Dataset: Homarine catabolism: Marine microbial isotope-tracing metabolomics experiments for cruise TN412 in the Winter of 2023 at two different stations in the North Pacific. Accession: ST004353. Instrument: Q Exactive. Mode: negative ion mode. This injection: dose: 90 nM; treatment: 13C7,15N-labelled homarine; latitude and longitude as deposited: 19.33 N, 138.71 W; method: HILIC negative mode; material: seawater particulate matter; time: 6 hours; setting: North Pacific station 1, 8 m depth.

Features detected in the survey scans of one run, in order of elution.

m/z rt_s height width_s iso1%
101.982 123 1.6e5 8 -
112.985 123 1.0e5 7 -
183.012 123 5.1e4 5 -
227.009 123 2.8e4 15 -
95.979 124 5.6e4 23 -
227.202 124 3.4e4 8 -
61.998 125 1.0e5 104 -
87.008 125 4.0e4 8 -
311.169 125 3.4e4 7 -
224.985 127 1.5e5 6 -
227.092 127 7.5e4 10 -
105.055 127 5.7e4 8 -
179.034 127 5.5e4 6 -
146.024 127 4.5e4 32 -
215.009 127 3.1e4 8 -
92.024 128 2.6e5 6 -
132.056 128 2.2e5 7 -
68.013 128 1.8e5 9 -
82.029 128 1.5e5 7 -
81.045 128 1.3e5 11 -
193.108 128 9.7e4 6 -
154.087 128 8.8e4 14 -
124.051 128 6.9e4 10 -
61.027 129 7.0e4 49 -
375.130 130 4.7e4 13 -
101.982 131 1.4e5 8 -
199.007 131 1.2e5 7 -
300.182 131 9.3e4 10 -
283.119 131 8.7e4 11 -
179.038 131 4.6e4 4 -
123.909 131 3.2e4 10 -
138.019 132 1.2e5 9 -
114.019 132 4.0e4 31 -
65.013 133 2.6e5 4 -
149.060 133 2.5e5 6 -
132.056 133 2.4e5 3 -
145.051 133 1.6e5 5 -
111.055 133 1.4e5 9 -
136.051 133 1.4e5 10 -
133.051 133 1.4e5 4 -
120.056 133 1.3e5 5 -
163.062 133 1.3e5 8 -
105.045 133 1.3e5 9 -
148.051 133 1.2e5 11 -
150.066 133 1.2e5 10 -
121.051 133 1.0e5 11 -
110.035 133 1.0e5 11 -
180.033 133 9.3e4 6 -
138.066 133 8.9e4 9 -
130.040 133 8.6e4 14 -
144.056 133 7.2e4 8 -
137.023 133 6.4e4 4 -
215.092 133 3.3e4 9 -
74.990 134 1.7e5 6 -
129.055 134 8.5e4 9 -
92.020 134 6.9e4 6 -
183.102 135 4.0e4 13 -
325.185 135 3.1e4 6 -
165.019 135 2.7e4 7 -
305.124 136 1.0e5 6 -
65.997 137 7.9e4 25 -
225.161 137 7.3e4 7 -
163.039 137 4.8e4 5 -
131.070 138 1.7e5 4 -
157.086 138 1.5e5 4 -
213.043 138 1.5e5 5 -
245.103 138 1.3e5 4 -
143.070 138 6.5e4 6 -
187.061 138 5.6e4 17 -
241.072 138 4.2e4 7 -
99.044 138 2.9e4 7 -
61.115 139 1.3e5 9 -
135.970 139 5.2e4 22 -
431.244 139 3.4e4 5 -
139.006 139 5.9e4 12 -
115.039 139 5.2e4 23 -
160.949 139 3.2e4 10 -
98.955 140 9.6e4 8 -
96.959 140 7.6e4 12 -
170.996 140 5.4e4 49 -
103.003 140 3.1e4 7 -
130.998 141 4.1e4 22 -
101.982 142 1.1e5 7 -
131.035 142 8.1e4 12 -
94.992 142 4.1e4 18 -
207.103 142 4.1e4 7 -
233.103 142 4.0e4 7 -
157.051 142 4.0e4 10 -
96.976 142 3.3e4 14 -
473.283 143 5.9e4 78 -
74.990 143 4.8e4 5 -
88.047 143 2.6e4 7 -
90.970 144 4.9e4 28 -
79.956 144 3.2e4 10 -
71.013 146 4.6e4 13 -
80.011 147 3.7e4 17 -
101.023 147 3.2e4 9 -
123.958 147 2.6e4 9 -
110.035 148 4.7e4 12 -
194.906 148 2.7e4 11 -
